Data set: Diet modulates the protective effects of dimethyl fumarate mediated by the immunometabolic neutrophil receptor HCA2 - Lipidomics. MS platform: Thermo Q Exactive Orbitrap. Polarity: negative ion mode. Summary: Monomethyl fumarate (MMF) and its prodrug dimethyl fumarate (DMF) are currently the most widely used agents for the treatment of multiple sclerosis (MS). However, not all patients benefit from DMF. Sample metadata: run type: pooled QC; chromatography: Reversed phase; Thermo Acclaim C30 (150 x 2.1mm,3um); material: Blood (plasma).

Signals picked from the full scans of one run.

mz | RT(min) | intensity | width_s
2629.7105 | 11.00 | 1.6e5 | 17
2484.7507 | 11.05 | 4.4e5 | 13
1700.1721 | 11.05 | 3.8e5 | 13
2527.7231 | 11.05 | 3.6e5 | 12
2561.7348 | 11.05 | 3.5e5 | 19
2551.7248 | 11.05 | 2.8e5 | 22
840.6092 | 11.05 | 2.5e5 | 32
2454.7814 | 11.05 | 1.8e5 | 19
2511.7277 | 11.05 | 1.3e5 | 22
797.5939 | 11.09 | 4.1e5 | 12
1677.1518 | 11.09 | 2.5e5 | 25
1639.2371 | 11.09 | 2.5e5 | 12
978.5266 | 11.09 | 1.7e5 | 19
1017.5235 | 11.09 | 1.7e5 | 25
266.9807 | 11.15 | 6.0e5 | 12
912.5933 | 11.15 | 5.8e5 | 31
874.6166 | 11.15 | 5.3e5 | 19
2376.7569 | 11.15 | 4.9e5 | 15
267.0921 | 11.15 | 4.5e5 | 12
266.8692 | 11.15 | 3.8e5 | 12
1634.1791 | 11.15 | 2.4e5 | 31
960.5499 | 11.15 | 2.3e5 | 28
404.0474 | 11.15 | 2.1e5 | 12
404.2985 | 11.15 | 2.0e5 | 12
2418.7594 | 11.15 | 1.9e5 | 15
1365.9710 | 11.15 | 1.4e5 | 48
266.9723 | 11.15 | 1.4e5 | 12
2415.7845 | 11.15 | 1.2e5 | 15
1630.2006 | 11.20 | 6.0e5 | 16
581.5265 | 11.20 | 5.4e5 | 12
829.9584 | 11.20 | 5.0e5 | 19
584.5254 | 11.20 | 3.7e5 | 12
831.2105 | 11.20 | 2.9e5 | 19
771.6477 | 11.20 | 2.2e5 | 16
912.5318 | 11.20 | 2.1e5 | 16
1078.7685 | 11.20 | 2.0e5 | 21
2394.7485 | 11.20 | 1.9e5 | 16
2391.7494 | 11.20 | 1.8e5 | 16
274.5345 | 11.20 | 1.3e5 | 16
274.6457 | 11.20 | 1.2e5 | 12
850.5626 | 11.26 | 6.0e5 | 15
976.5268 | 11.26 | 3.9e5 | 38
1763.1176 | 11.26 | 2.4e5 | 28
838.5571 | 11.26 | 2.3e5 | 35
944.5710 | 11.26 | 2.0e5 | 25
1129.5915 | 11.26 | 1.8e5 | 25
283.2641 | 11.26 | 1.1e5 | 12
862.5970 | 11.30 | 5.0e5 | 19
758.5370 | 11.30 | 3.3e5 | 13
1556.1506 | 11.30 | 1.8e5 | 19
1649.1613 | 11.36 | 3.8e5 | 16
2605.7255 | 11.36 | 3.5e5 | 25
1688.1036 | 11.36 | 3.2e5 | 13
2673.7099 | 11.36 | 1.9e5 | 13
1702.1646 | 11.36 | 1.8e5 | 31
1028.5379 | 11.36 | 1.5e5 | 22
879.5966 | 11.36 | 1.4e5 | 23
1767.1848 | 11.36 | 1.4e5 | 13
1644.9624 | 11.36 | 1.4e5 | 13
1786.1410 | 11.36 | 1.3e5 | 13
1888.1331 | 11.41 | 5.4e5 | 16
842.5932 | 11.41 | 5.2e5 | 19
361.1637 | 11.41 | 4.6e5 | 52
902.5173 | 11.41 | 4.5e5 | 16
931.5538 | 11.41 | 4.3e5 | 16
888.5505 | 11.41 | 3.8e5 | 16
980.5849 | 11.41 | 2.4e5 | 22
1717.1467 | 11.41 | 2.0e5 | 13
970.5058 | 11.41 | 1.9e5 | 16
1744.1387 | 11.41 | 1.8e5 | 16
999.5400 | 11.41 | 1.7e5 | 12
1757.0911 | 11.41 | 1.6e5 | 13
902.5550 | 11.41 | 1.6e5 | 12
1810.1200 | 11.41 | 1.5e5 | 16
1769.1456 | 11.41 | 1.5e5 | 19
1837.1332 | 11.41 | 1.3e5 | 12
2743.7043 | 11.41 | 1.2e5 | 16
1814.1305 | 11.41 | 1.1e5 | 13
793.6233 | 11.41 | 1.1e5 | 12
1726.1459 | 11.41 | 1.0e5 | 19
798.6090 | 11.41 | 1.0e5 | 12
1905.1241 | 11.41 | 9.9e4 | 22
1903.1575 | 11.41 | 9.2e4 | 12
1835.1659 | 11.41 | 9.1e4 | 39
1853.1241 | 11.41 | 8.8e4 | 12
1844.1519 | 11.41 | 8.3e4 | 22
1012.5586 | 11.41 | 7.5e4 | 12
876.5387 | 11.47 | 5.2e5 | 13
854.6471 | 11.47 | 4.0e5 | 20
956.5396 | 11.47 | 3.4e5 | 20
1956.1222 | 11.47 | 2.6e5 | 20
1024.5275 | 11.47 | 2.6e5 | 16
990.5736 | 11.47 | 2.4e5 | 19
872.5679 | 11.47 | 2.0e5 | 36
1044.5143 | 11.47 | 2.0e5 | 22
1048.5710 | 11.47 | 2.0e5 | 20
2024.1065 | 11.47 | 1.6e5 | 16
983.5576 | 11.47 | 1.5e5 | 16
1051.5459 | 11.47 | 1.3e5 | 48
921.6339 | 11.47 | 1.3e5 | 16
1878.1097 | 11.47 | 1.1e5 | 12
1096.5270 | 11.47 | 1.1e5 | 19
1534.8609 | 11.47 | 9.0e4 | 12
1067.5310 | 11.47 | 8.5e4 | 16
892.6086 | 11.52 | 5.5e5 | 16
1238.5169 | 11.52 | 3.7e5 | 16
1306.5054 | 11.52 | 1.9e5 | 13
944.5270 | 11.52 | 1.8e5 | 13
1092.5133 | 11.52 | 1.7e5 | 13
1112.5014 | 11.52 | 1.5e5 | 16
1116.5610 | 11.52 | 1.5e5 | 16
1058.5603 | 11.52 | 1.4e5 | 13
1160.5017 | 11.52 | 1.4e5 | 13
792.5796 | 11.57 | 3.3e5 | 19
789.6151 | 11.57 | 2.3e5 | 15
1619.9483 | 11.57 | 1.5e5 | 13
702.5449 | 11.57 | 7.7e4 | 13
946.5029 | 11.63 | 4.2e5 | 12
762.5673 | 11.63 | 3.8e5 | 19
1528.1328 | 11.63 | 2.8e5 | 12
879.6628 | 11.63 | 2.5e5 | 16
1664.1145 | 11.63 | 1.5e5 | 13
780.5932 | 11.63 | 1.3e5 | 12
428.0701 | 11.63 | 8.1e4 | 37
1152.5605 | 11.68 | 4.2e5 | 22
1734.1901 | 11.68 | 4.1e5 | 17
1803.1792 | 11.68 | 3.5e5 | 17
814.5987 | 11.68 | 3.1e5 | 20
1220.5457 | 11.68 | 2.4e5 | 22
1870.1643 | 11.68 | 2.1e5 | 13
1938.1502 | 11.68 | 1.3e5 | 17
1098.5858 | 11.68 | 1.1e5 | 19
1094.5210 | 11.68 | 1.1e5 | 29
1288.5351 | 11.68 | 1.0e5 | 28
1030.5987 | 11.68 | 9.6e4 | 19
1076.5401 | 11.68 | 8.5e4 | 34
1027.5391 | 11.68 | 8.3e4 | 19
760.5492 | 11.68 | 6.7e4 | 17
1642.2024 | 11.72 | 5.8e5 | 17
788.5826 | 11.72 | 5.4e5 | 17
894.6233 | 11.72 | 5.0e5 | 20
1784.2061 | 11.72 | 5.0e5 | 13
1710.1891 | 11.72 | 4.3e5 | 17
870.5797 | 11.72 | 4.1e5 | 17
1472.8840 | 11.72 | 3.9e5 | 14
1852.1935 | 11.72 | 3.4e5 | 13
886.5809 | 11.72 | 3.3e5 | 26
1554.1493 | 11.72 | 3.2e5 | 10
1778.1770 | 11.72 | 2.8e5 | 23
980.6760 | 11.72 | 2.2e5 | 13
962.6107 | 11.72 | 2.1e5 | 17
1846.1633 | 11.72 | 2.0e5 | 26
938.5668 | 11.72 | 2.0e5 | 17
1920.1802 | 11.72 | 1.8e5 | 13
2571.7973 | 11.72 | 1.7e5 | 14
2639.7803 | 11.72 | 1.6e5 | 14
897.5990 | 11.72 | 1.6e5 | 19
1006.5535 | 11.72 | 1.5e5 | 19
2032.1520 | 11.72 | 1.4e5 | 16
788.5463 | 11.72 | 1.4e5 | 17
1819.1643 | 11.72 | 1.2e5 | 17
1914.1545 | 11.72 | 1.2e5 | 29
1022.5552 | 11.72 | 9.5e4 | 31
1886.1494 | 11.72 | 9.1e4 | 16
1074.5391 | 11.72 | 8.6e4 | 22
1982.1414 | 11.72 | 8.3e4 | 36
2657.7518 | 11.72 | 7.9e4 | 13
965.5852 | 11.72 | 7.6e4 | 13
1931.1422 | 11.72 | 6.6e4 | 28
1725.2007 | 11.72 | 6.4e4 | 19
846.5803 | 11.79 | 4.7e5 | 25
758.5719 | 11.79 | 4.5e5 | 19
1872.1751 | 11.79 | 4.0e5 | 22
1896.1786 | 11.79 | 4.0e5 | 17
871.6264 | 11.79 | 2.8e5 | 28
938.6121 | 11.79 | 2.8e5 | 29
1630.2040 | 11.79 | 2.6e5 | 14
1586.1533 | 11.79 | 2.6e5 | 14
1964.1676 | 11.79 | 2.1e5 | 16
2548.8038 | 11.79 | 2.0e5 | 14
2573.8055 | 11.79 | 1.9e5 | 14
800.5629 | 11.79 | 1.8e5 | 14
1002.5392 | 11.79 | 1.7e5 | 25
954.5682 | 11.79 | 1.6e5 | 26
2708.7693 | 11.79 | 1.5e5 | 14
1699.1951 | 11.79 | 1.5e5 | 14
2776.7566 | 11.79 | 1.3e5 | 14
2615.7854 | 11.79 | 1.1e5 | 14
932.6040 | 11.79 | 1.1e5 | 14
1726.1810 | 11.79 | 1.1e5 | 14
1794.1646 | 11.79 | 1.0e5 | 25
849.5853 | 11.79 | 1.0e5 | 26
1751.1795 | 11.79 | 1.0e5 | 17
1659.1905 | 11.79 | 8.4e4 | 17
841.6470 | 11.85 | 3.5e5 | 13
914.5682 | 11.85 | 2.5e5 | 26
910.5203 | 11.85 | 2.4e5 | 17
1940.1649 | 11.85 | 2.0e5 | 28
873.6021 | 11.85 | 1.9e5 | 25
1006.6006 | 11.85 | 1.6e5 | 29
1074.5900 | 11.85 | 1.4e5 | 30
978.5087 | 11.85 | 1.3e5 | 13
1070.5285 | 11.85 | 1.3e5 | 29
2008.1516 | 11.85 | 1.1e5 | 29
1862.1535 | 11.85 | 9.1e4 | 19
1122.5472 | 11.85 | 8.7e4 | 22
1052.5464 | 11.85 | 8.7e4 | 49
2100.1388 | 11.85 | 8.7e4 | 14
2076.1389 | 11.85 | 8.4e4 | 28
1078.5620 | 11.85 | 8.2e4 | 33
1050.5438 | 11.90 | 1.8e5 | 30
984.5598 | 11.90 | 1.0e5 | 48
1333.5264 | 11.90 | 9.5e4 | 22
1054.5573 | 11.90 | 8.5e4 | 24
835.6089 | 11.90 | 7.8e4 | 14
1042.5600 | 11.90 | 5.4e4 | 18
704.5624 | 11.95 | 3.5e5 | 16
982.5556 | 11.95 | 2.3e5 | 29
878.5554 | 11.95 | 2.0e5 | 12
906.5863 | 11.95 | 1.2e5 | 14
832.5712 | 11.95 | 1.1e5 | 15
1576.1928 | 11.95 | 1.0e5 | 11
909.6419 | 11.95 | 7.9e4 | 22
1058.5593 | 11.95 | 6.7e4 | 24
894.5494 | 11.95 | 6.2e4 | 15
864.5745 | 11.95 | 5.9e4 | 17
1665.9611 | 11.95 | 4.6e4 | 26
2050.1326 | 11.95 | 4.2e4 | 17
1196.5487 | 12.00 | 4.6e5 | 28
1264.5343 | 12.00 | 2.7e5 | 29
850.6456 | 12.00 | 1.6e5 | 11
1118.5315 | 12.00 | 1.4e5 | 30
1602.2063 | 12.00 | 1.1e5 | 16
1138.5162 | 12.00 | 1.1e5 | 32
1077.5627 | 12.00 | 1.0e5 | 30
1145.5524 | 12.00 | 8.4e4 | 22
1254.5060 | 12.00 | 7.2e4 | 16
837.5861 | 12.00 | 6.9e4 | 12
1876.1674 | 12.00 | 6.0e4 | 10
1498.9019 | 12.00 | 5.8e4 | 12
1816.2034 | 12.00 | 5.5e4 | 12
850.5622 | 12.00 | 5.5e4 | 23
1346.5430 | 12.00 | 4.7e4 | 18
1466.8776 | 12.04 | 5.1e5 | 15
752.5633 | 12.04 | 2.9e5 | 12
808.5886 | 12.04 | 2.0e5 | 14
1332.5234 | 12.04 | 1.9e5 | 27
1142.5797 | 12.04 | 1.0e5 | 24
815.6334 | 12.04 | 9.2e4 | 14
1534.8650 | 12.04 | 9.1e4 | 9
1186.5194 | 12.04 | 9.1e4 | 24
900.5568 | 12.04 | 7.9e4 | 15
1278.5548 | 12.04 | 7.2e4 | 18
1206.5035 | 12.04 | 6.2e4 | 25
1322.4913 | 12.04 | 5.8e4 | 18
1036.5330 | 12.04 | 5.8e4 | 11
1680.2263 | 12.04 | 5.8e4 | 10
1274.4890 | 12.04 | 5.4e4 | 20
1884.1851 | 12.04 | 5.2e4 | 10
1748.2121 | 12.04 | 5.0e4 | 9
781.5735 | 12.04 | 4.5e4 | 9
1342.4776 | 12.04 | 4.3e4 | 16
888.5503 | 12.04 | 4.1e4 | 15
782.5710 | 12.04 | 3.8e4 | 12
936.5991 | 12.09 | 4.6e5 | 14
1004.5869 | 12.09 | 2.8e5 | 16
926.5730 | 12.09 | 2.4e5 | 21
1072.5756 | 12.09 | 1.9e5 | 12
859.5896 | 12.09 | 1.6e5 | 15
1140.5663 | 12.09 | 1.1e5 | 12
1400.5115 | 12.09 | 1.1e5 | 24
1198.5267 | 12.09 | 8.0e4 | 15
1208.5551 | 12.09 | 7.6e4 | 12
786.6151 | 12.09 | 7.4e4 | 10
1238.5216 | 12.09 | 7.4e4 | 26
740.6087 | 12.09 | 6.0e4 | 10
1415.8686 | 12.09 | 4.8e4 | 9
991.5746 | 12.09 | 4.7e4 | 18
956.5389 | 12.09 | 4.6e4 | 18
1390.4800 | 12.09 | 4.4e4 | 12
1414.5319 | 12.09 | 3.6e4 | 15
994.5589 | 12.12 | 2.1e5 | 21
1062.5466 | 12.12 | 1.1e5 | 18
1130.5329 | 12.12 | 9.4e4 | 18
674.5160 | 12.12 | 6.9e4 | 12
1468.4998 | 12.12 | 6.5e4 | 21
521.4959 | 12.12 | 6.2e4 | 10
901.5885 | 12.12 | 5.9e4 | 10
1171.5360 | 12.12 | 5.7e4 | 26
1306.5082 | 12.12 | 5.3e4 | 21
1334.5022 | 12.12 | 4.3e4 | 12
1092.5164 | 12.12 | 3.9e4 | 21
1276.5433 | 12.12 | 3.9e4 | 12
860.5464 | 12.16 | 1.8e5 | 12
928.5346 | 12.16 | 1.1e5 | 12
772.6350 | 12.16 | 7.2e4 | 12
996.5217 | 12.16 | 6.9e4 | 12
818.6341 | 12.16 | 5.6e4 | 15
498.7862 | 12.16 | 4.6e4 | 11
1064.5072 | 12.16 | 4.3e4 | 8
905.6803 | 12.16 | 4.3e4 | 12
512.8018 | 12.16 | 3.6e4 | 11
957.5756 | 12.18 | 2.5e5 | 12
1093.5511 | 12.18 | 1.1e5 | 11
972.5261 | 12.18 | 4.6e4 | 11
836.5105 | 12.18 | 4.5e4 | 8
316.9486 | 12.18 | 3.9e4 | 15
730.5447 | 12.18 | 3.8e4 | 11
700.5327 | 12.21 | 5.7e5 | 15
1025.5646 | 12.21 | 1.3e5 | 12
836.5466 | 12.21 | 1.3e5 | 11
768.5218 | 12.21 | 1.2e5 | 13
588.9005 | 12.21 | 1.1e5 | 20
520.9121 | 12.21 | 1.0e5 | 23
904.5356 | 12.21 | 6.4e4 | 11
1161.5401 | 12.21 | 6.4e4 | 11
656.8886 | 12.21 | 6.2e4 | 15
884.6023 | 12.21 | 5.4e4 | 11
1229.5252 | 12.21 | 5.3e4 | 11
952.5892 | 12.21 | 4.6e4 | 11
724.8769 | 12.21 | 4.1e4 | 11
904.4971 | 12.21 | 3.9e4 | 8
1038.4863 | 12.21 | 3.7e4 | 8
1297.5114 | 12.21 | 3.6e4 | 11
912.5406 | 12.25 | 3.4e5 | 11
980.5283 | 12.25 | 2.7e5 | 11
1048.5160 | 12.25 | 1.7e5 | 11
1116.5036 | 12.25 | 1.2e5 | 11
1184.4899 | 12.25 | 7.3e4 | 11
834.5254 | 12.25 | 5.8e4 | 8
1252.4735 | 12.25 | 5.6e4 | 8
452.9246 | 12.25 | 4.0e4 | 18
394.8920 | 12.25 | 3.7e4 | 11
534.9283 | 12.25 | 3.6e4 | 11
902.5118 | 12.25 | 3.4e4 | 11
738.5124 | 12.29 | 2.3e5 | 15
956.6802 | 12.29 | 1.9e5 | 12
854.5574 | 12.29 | 9.8e4 | 15
1024.6684 | 12.29 | 5.7e4 | 9
934.6201 | 12.29 | 5.2e4 | 9
922.5447 | 12.29 | 5.0e4 | 9
834.5704 | 12.34 | 4.8e5 | 19
866.6322 | 12.34 | 3.2e5 | 22
726.5480 | 12.34 | 1.9e5 | 19
1116.5620 | 12.34 | 1.7e5 | 20
1184.5504 | 12.34 | 1.1e5 | 23
902.5627 | 12.34 | 8.9e4 | 22
1112.5657 | 12.34 | 8.2e4 | 20
1252.5364 | 12.34 | 7.3e4 | 23
1038.5412 | 12.34 | 5.0e4 | 11
980.5857 | 12.39 | 5.1e5 | 20
886.5226 | 12.39 | 4.8e5 | 15
908.6037 | 12.39 | 3.5e5 | 18
954.5104 | 12.39 | 3.3e5 | 15
1048.5749 | 12.39 | 3.1e5 | 20
814.6010 | 12.39 | 2.6e5 | 18
764.5278 | 12.39 | 2.5e5 | 15
982.6936 | 12.39 | 2.2e5 | 15
976.5917 | 12.39 | 2.0e5 | 18
1522.9024 | 12.39 | 1.9e5 | 15
1022.4994 | 12.39 | 1.8e5 | 15
870.5511 | 12.39 | 1.4e5 | 18
325.1851 | 12.39 | 1.4e5 | 37
1154.5794 | 12.39 | 1.2e5 | 20
1044.5789 | 12.39 | 1.1e5 | 20
1090.4830 | 12.39 | 9.0e4 | 15
311.1694 | 12.39 | 8.9e4 | 31
808.5079 | 12.39 | 8.6e4 | 12
835.5266 | 12.39 | 8.3e4 | 15
1533.8014 | 12.39 | 8.1e4 | 15
898.9226 | 12.39 | 7.5e4 | 15
339.2007 | 12.39 | 7.5e4 | 46
938.5383 | 12.39 | 6.0e4 | 23
1630.8842 | 12.39 | 6.0e4 | 12
1538.8516 | 12.39 | 6.0e4 | 15
1222.5639 | 12.39 | 5.3e4 | 26
1290.5522 | 12.39 | 4.3e4 | 23
2292.4944 | 12.44 | 4.2e5 | 15
1549.3821 | 12.44 | 4.1e5 | 12
822.6045 | 12.44 | 4.1e5 | 15
1514.8852 | 12.44 | 3.8e5 | 12
1018.6027 | 12.44 | 3.3e5 | 20
1684.8564 | 12.44 | 3.3e5 | 15
780.5946 | 12.44 | 3.0e5 | 18
293.1764 | 12.44 | 2.8e5 | 32
1617.3704 | 12.44 | 2.0e5 | 12
1086.5903 | 12.44 | 1.9e5 | 20
2280.4941 | 12.44 | 1.8e5 | 12
1482.0912 | 12.44 | 1.7e5 | 12
1582.8755 | 12.44 | 1.6e5 | 12
1562.8994 | 12.44 | 1.5e5 | 15
1955.1900 | 12.44 | 1.4e5 | 9
1888.2022 | 12.44 | 1.3e5 | 9
378.1542 | 12.44 | 1.3e5 | 28
2428.4598 | 12.44 | 1.2e5 | 12
2318.5033 | 12.44 | 1.2e5 | 12
2349.4834 | 12.44 | 1.2e5 | 12
1562.1516 | 12.44 | 1.2e5 | 12
2277.5053 | 12.44 | 1.1e5 | 12
1916.1823 | 12.44 | 1.1e5 | 14
